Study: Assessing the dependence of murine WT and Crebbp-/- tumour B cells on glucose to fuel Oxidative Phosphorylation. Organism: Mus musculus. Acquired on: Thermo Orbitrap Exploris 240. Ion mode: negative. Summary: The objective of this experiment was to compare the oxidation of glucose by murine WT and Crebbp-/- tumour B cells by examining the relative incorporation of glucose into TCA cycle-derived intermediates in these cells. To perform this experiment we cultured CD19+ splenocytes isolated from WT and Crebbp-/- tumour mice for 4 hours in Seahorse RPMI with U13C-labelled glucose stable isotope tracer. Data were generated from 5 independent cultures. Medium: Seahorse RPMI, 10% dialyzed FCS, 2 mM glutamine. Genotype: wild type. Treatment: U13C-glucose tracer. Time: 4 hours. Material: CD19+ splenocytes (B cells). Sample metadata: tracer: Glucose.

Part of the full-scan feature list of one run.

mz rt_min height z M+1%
364.889 6.63 2.0e5 - -
212.928 6.63 2.0e5 - -
130.957 6.63 2.0e5 - -
115.040 6.63 1.9e5 - -
289.909 6.63 1.6e5 - -
226.012 6.63 1.3e5 - -
167.021 6.63 1.2e5 - -
273.101 6.63 1.2e5 - -
233.924 6.63 1.1e5 - -
668.233 6.63 1.1e5 - -
243.087 6.63 1.1e5 - -
290.906 6.63 9.9e4 - -
365.968 6.63 9.2e4 - -
226.108 6.63 9.2e4 - -
132.954 6.63 8.8e4 - -
328.168 6.63 8.0e4 - -
234.921 6.63 7.5e4 - -
111.009 6.63 7.3e4 - -
423.927 6.63 6.3e4 - -
670.229 6.63 6.1e4 - -
126.056 6.63 4.9e4 - -
103.040 6.63 4.4e4 - -
633.018 6.63 4.3e4 - -
201.113 6.63 4.1e4 - -
135.895 6.63 3.8e4 - -
117.056 6.63 3.7e4 - -
366.016 6.63 3.7e4 - -
241.072 6.63 3.7e4 - -
144.030 6.63 3.6e4 - -
239.093 6.63 3.5e4 - -
786.147 6.63 3.4e4 - -
229.108 6.63 3.3e4 - -
144.067 6.63 3.2e4 - -
417.180 6.65 5.7e5 1 20
169.834 6.65 2.8e5 - -
238.108 6.65 2.6e5 1 13
157.051 6.65 2.1e5 - -
215.056 6.65 1.7e5 - -
173.009 6.65 1.5e5 - -
310.130 6.65 1.1e5 - -
293.176 6.65 8.9e4 - -
242.103 6.65 8.6e4 - -
422.159 6.65 6.7e4 - -
294.993 6.65 6.5e4 - -
134.865 6.65 5.5e4 - -
311.114 6.65 5.1e4 - -
244.119 6.65 4.8e4 - -
241.144 6.65 4.4e4 - -
190.036 6.65 4.3e4 - -
446.019 6.65 4.2e4 - -
181.062 6.65 3.8e4 - -
160.062 6.65 3.6e4 - -
217.108 6.65 3.5e4 - -
225.077 6.65 3.2e4 - -
195.997 6.65 2.9e4 - -
228.993 6.66 4.8e5 1 8
268.901 6.66 1.8e5 - -
157.037 6.66 1.2e5 - -
229.072 6.66 9.2e4 - -
270.898 6.66 7.7e4 - -
164.035 6.66 4.9e4 - -
542.007 6.66 4.6e4 - -
198.077 6.66 4.5e4 - -
146.046 6.66 4.4e4 - -
298.046 6.66 4.0e4 - -
111.045 6.66 3.4e4 - -
159.030 6.66 3.2e4 - -
82.954 6.66 3.2e4 - -
137.036 6.66 3.1e4 - -
98.025 6.68 4.4e5 - -
167.837 6.68 3.0e5 - -
184.062 6.68 1.8e5 - -
171.832 6.68 1.2e5 - -
132.868 6.68 9.9e4 - -
172.830 6.68 7.0e4 - -
216.088 6.68 6.1e4 - -
329.153 6.68 5.8e4 - -
461.160 6.68 4.1e4 - -
228.009 6.68 3.9e4 - -
523.996 6.68 3.7e4 - -
240.088 6.68 3.4e4 - -
170.046 6.68 3.3e4 - -
207.066 6.68 2.9e4 - -
197.808 6.70 4.3e5 - -
183.082 6.70 4.1e5 - -
195.811 6.70 3.1e5 - -
199.805 6.70 2.2e5 - -
165.058 6.70 9.5e4 - -
168.836 6.70 8.9e4 - -
167.052 6.70 3.9e4 - -
282.252 6.70 3.7e4 - -
169.060 6.70 3.6e4 - -
174.829 6.70 3.6e4 - -
281.151 6.70 3.4e4 - -
196.062 6.70 3.4e4 - -
259.082 6.70 3.1e4 - -
170.833 6.71 1.3e5 - -
99.009 6.71 1.3e5 - -
126.905 6.71 9.8e4 - -
228.000 6.71 8.9e4 - -
